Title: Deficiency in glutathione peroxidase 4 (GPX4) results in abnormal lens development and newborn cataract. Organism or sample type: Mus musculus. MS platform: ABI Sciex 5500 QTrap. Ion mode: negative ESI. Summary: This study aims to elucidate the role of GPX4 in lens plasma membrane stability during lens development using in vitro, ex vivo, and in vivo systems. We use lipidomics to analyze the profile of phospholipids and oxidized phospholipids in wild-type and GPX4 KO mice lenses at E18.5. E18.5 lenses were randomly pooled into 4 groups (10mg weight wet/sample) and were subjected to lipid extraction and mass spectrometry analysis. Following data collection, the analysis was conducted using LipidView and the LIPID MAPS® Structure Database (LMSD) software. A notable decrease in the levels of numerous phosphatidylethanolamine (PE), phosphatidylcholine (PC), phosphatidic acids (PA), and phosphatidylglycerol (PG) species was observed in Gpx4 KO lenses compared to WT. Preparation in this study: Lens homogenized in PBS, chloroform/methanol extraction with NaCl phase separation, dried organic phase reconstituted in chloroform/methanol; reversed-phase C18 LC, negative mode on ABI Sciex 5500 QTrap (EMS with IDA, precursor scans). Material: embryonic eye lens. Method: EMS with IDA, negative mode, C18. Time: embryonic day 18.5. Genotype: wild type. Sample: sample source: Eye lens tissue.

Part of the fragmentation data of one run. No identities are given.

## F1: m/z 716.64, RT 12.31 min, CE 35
- 252.55 | 64
- 254.56 | 999
- 280.69 | 981
- 281.97 | 64
- 282.82 | 156
- 308.42 | 46
- 716.35 | 82

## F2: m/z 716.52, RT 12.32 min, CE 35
- 252.66 | 97
- 254.62 | 587
- 280.60 | 999
- 451.86 | 190
- 477.71 | 79
- 479.79 | 37
- 716.18 | 259

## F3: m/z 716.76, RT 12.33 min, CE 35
- 254.64 | 825
- 280.69 | 999
- 281.60 | 140
- 282.21 | 58
- 451.69 | 297
- 477.68 | 116
- 716.42 | 190

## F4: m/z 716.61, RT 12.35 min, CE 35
- 254.67 | 999
- 280.52 | 999
- 386.67 | 34

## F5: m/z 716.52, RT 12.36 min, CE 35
- 254.51 | 387
- 280.68 | 999
- 386.70 | 86

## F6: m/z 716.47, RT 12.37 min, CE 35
- 252.25 | 70
- 252.69 | 43
- 254.66 | 776
- 280.68 | 999
- 282.60 | 70
- 451.68 | 53
- 477.70 | 90
- 479.82 | 30
- 716.27 | 130

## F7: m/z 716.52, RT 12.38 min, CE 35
- 252.60 | 268
- 254.64 | 449
- 280.57 | 999

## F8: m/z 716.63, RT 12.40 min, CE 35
- 252.30 | 86
- 253.80 | 47
- 254.69 | 789
- 280.61 | 999
- 451.61 | 184
- 477.72 | 202

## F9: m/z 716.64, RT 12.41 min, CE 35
- 252.58 | 67
- 254.63 | 589
- 280.73 | 999
- 451.61 | 213
- 477.77 | 38

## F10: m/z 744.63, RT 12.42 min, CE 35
- 254.56 | 42
- 280.55 | 999
- 281.68 | 691
- 282.72 | 491
- 283.48 | 42
- 402.50 | 33
- 416.22 | 33
- 744.34 | 33

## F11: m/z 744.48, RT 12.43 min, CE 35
- 280.32 | 93
- 280.74 | 999
- 281.44 | 759
- 282.71 | 746
- 309.11 | 186
- 409.72 | 67

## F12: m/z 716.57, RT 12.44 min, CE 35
- 252.38 | 79
- 253.68 | 48
- 254.66 | 800
- 280.64 | 999
- 281.67 | 52
- 282.51 | 59
- 451.79 | 170
- 716.23 | 179

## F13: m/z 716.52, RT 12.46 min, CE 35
- 139.68 | 140
- 252.61 | 146
- 254.57 | 440
- 280.57 | 999
- 282.60 | 60
- 433.35 | 107
- 451.68 | 280
- 477.76 | 33

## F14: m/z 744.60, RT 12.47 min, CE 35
- 280.56 | 634
- 281.72 | 432
- 282.42 | 999
- 308.55 | 211
- 479.82 | 96
- 744.22 | 423

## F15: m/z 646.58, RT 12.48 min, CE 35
- 236.73 | 59
- 346.86 | 181
- 349.04 | 47
- 363.82 | 37
- 364.88 | 163
- 377.86 | 40
- 389.81 | 999
- 391.81 | 150
- 405.78 | 59
- 598.10 | 142

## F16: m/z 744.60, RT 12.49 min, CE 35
- 254.64 | 39
- 280.66 | 999
- 281.64 | 204
- 282.63 | 136
- 308.70 | 110
- 318.36 | 39
- 461.54 | 32
- 477.54 | 39
- 479.74 | 107
- 744.42 | 117

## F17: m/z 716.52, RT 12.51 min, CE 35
- 252.53 | 361
- 254.77 | 652
- 280.66 | 999
- 281.37 | 49
- 451.63 | 118
- 459.55 | 69
- 477.84 | 83

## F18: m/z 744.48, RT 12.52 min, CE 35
- 280.67 | 999
- 281.75 | 117
- 282.60 | 338
- 283.06 | 169
- 308.88 | 264
- 479.69 | 500
- 744.13 | 610

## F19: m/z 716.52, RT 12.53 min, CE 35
- 252.24 | 36
- 252.61 | 81
- 253.20 | 36
- 254.65 | 632
- 280.66 | 999
- 451.70 | 237
- 477.74 | 49
- 716.17 | 112

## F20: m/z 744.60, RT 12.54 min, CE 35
- 195.46 | 62
- 254.52 | 74
- 280.57 | 999
- 282.59 | 271
- 308.87 | 55

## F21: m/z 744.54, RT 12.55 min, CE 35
- 254.94 | 82
- 280.64 | 999
- 281.43 | 181
- 282.67 | 438
- 308.70 | 82
- 383.61 | 35
- 477.97 | 41
- 479.78 | 210

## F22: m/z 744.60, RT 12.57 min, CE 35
- 254.76 | 79
- 280.68 | 999
- 282.58 | 174
- 459.76 | 56
- 479.65 | 314
- 505.92 | 34
- 506.40 | 67

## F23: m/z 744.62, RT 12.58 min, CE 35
- 254.42 | 56
- 280.55 | 999
- 281.66 | 164
- 282.71 | 265

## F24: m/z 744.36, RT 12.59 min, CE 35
- 254.34 | 71
- 254.82 | 188
- 280.72 | 999
- 281.61 | 282
- 282.13 | 306
- 282.84 | 212
- 308.76 | 47
- 311.42 | 47

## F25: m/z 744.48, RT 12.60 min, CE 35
- 254.36 | 178
- 255.19 | 82
- 280.46 | 999
- 281.35 | 123
- 281.85 | 233
- 282.60 | 397

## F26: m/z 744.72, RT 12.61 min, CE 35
- 280.73 | 999
- 281.58 | 162
- 282.64 | 450
- 308.53 | 121
- 479.79 | 318

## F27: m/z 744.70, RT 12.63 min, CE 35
- 280.64 | 999
- 282.64 | 799
- 308.97 | 100

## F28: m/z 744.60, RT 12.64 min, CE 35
- 254.46 | 87
- 280.63 | 999
- 281.64 | 96
- 282.12 | 35
- 282.60 | 191
- 308.57 | 52
- 531.54 | 35

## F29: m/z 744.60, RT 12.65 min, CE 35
- 254.50 | 99
- 280.63 | 999
- 282.60 | 357
- 308.61 | 56
- 479.69 | 272
- 505.80 | 52
- 744.21 | 244

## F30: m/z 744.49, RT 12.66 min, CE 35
- 254.49 | 120
- 280.59 | 999
- 281.44 | 91
- 282.67 | 274
- 309.00 | 51

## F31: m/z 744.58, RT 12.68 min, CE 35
- 254.40 | 141
- 280.58 | 999
- 281.85 | 35
- 282.72 | 196
- 308.87 | 130
- 479.77 | 411
- 744.32 | 386

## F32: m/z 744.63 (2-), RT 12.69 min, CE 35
- 254.52 | 41
- 280.55 | 999
- 281.53 | 162
- 282.70 | 274
- 479.79 | 220

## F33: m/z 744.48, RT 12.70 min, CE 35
- 254.42 | 59
- 280.51 | 999
- 281.15 | 259
- 282.62 | 329
- 578.89 | 94

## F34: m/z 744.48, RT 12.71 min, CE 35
- 254.83 | 38
- 280.01 | 38
- 280.67 | 999
- 282.61 | 304

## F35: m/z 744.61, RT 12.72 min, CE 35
- 280.61 | 999
- 281.52 | 434
- 282.83 | 666
- 283.92 | 304

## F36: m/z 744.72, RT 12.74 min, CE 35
- 254.47 | 61
- 255.60 | 78
- 280.71 | 999
- 281.65 | 139
- 282.71 | 582
- 308.93 | 70
- 358.68 | 104

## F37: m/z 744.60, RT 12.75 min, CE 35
- 254.43 | 253
- 280.70 | 999
- 281.60 | 72
- 282.64 | 507
- 459.81 | 51
- 461.79 | 80
- 479.73 | 521
- 744.36 | 348

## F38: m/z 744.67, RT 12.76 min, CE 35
- 280.67 | 999
- 282.74 | 271
- 479.94 | 42

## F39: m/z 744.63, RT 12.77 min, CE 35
- 254.30 | 114
- 280.62 | 999
- 282.59 | 182
- 454.39 | 34

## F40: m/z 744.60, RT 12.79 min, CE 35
- 254.55 | 116
- 280.68 | 999
- 282.52 | 451
- 283.60 | 32
- 308.77 | 225
- 479.82 | 187
- 744.77 | 64

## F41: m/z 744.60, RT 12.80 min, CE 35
- 254.40 | 57
- 254.90 | 151
- 280.64 | 999
- 281.83 | 47
- 282.34 | 38
- 282.74 | 528
- 308.64 | 66
- 461.75 | 61
- 479.77 | 528
- 505.85 | 47
- 744.25 | 419

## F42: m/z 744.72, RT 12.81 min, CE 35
- 254.66 | 119
- 280.66 | 999
- 282.64 | 185
- 479.80 | 139
- 744.35 | 192

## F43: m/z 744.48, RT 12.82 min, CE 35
- 254.50 | 31
- 280.64 | 999
- 282.76 | 217
- 308.73 | 31
- 479.68 | 217
- 744.20 | 239

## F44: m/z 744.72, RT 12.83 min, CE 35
- 279.91 | 145
- 280.54 | 999
- 281.41 | 275
- 282.07 | 159
- 282.66 | 130

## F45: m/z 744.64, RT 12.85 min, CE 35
- 254.47 | 174
- 263.65 | 122
- 280.61 | 999
- 282.59 | 252

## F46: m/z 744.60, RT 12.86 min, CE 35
- 254.35 | 132
- 254.81 | 109
- 280.56 | 999
- 281.67 | 118
- 282.78 | 277

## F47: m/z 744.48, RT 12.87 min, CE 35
- 280.61 | 999
- 282.45 | 350
- 308.81 | 78

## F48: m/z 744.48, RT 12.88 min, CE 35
- 254.79 | 87
- 280.68 | 999
- 281.61 | 46
- 282.65 | 300
- 405.94 | 38
- 479.73 | 388
- 744.20 | 194

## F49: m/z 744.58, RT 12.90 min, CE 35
- 254.72 | 412
- 280.55 | 999
- 282.62 | 546

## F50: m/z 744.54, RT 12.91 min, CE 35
- 254.44 | 153
- 280.67 | 999
- 281.53 | 338
- 282.62 | 193

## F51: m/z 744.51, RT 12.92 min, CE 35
- 254.76 | 160
- 280.65 | 999
- 282.24 | 187
- 282.60 | 107
- 570.74 | 67
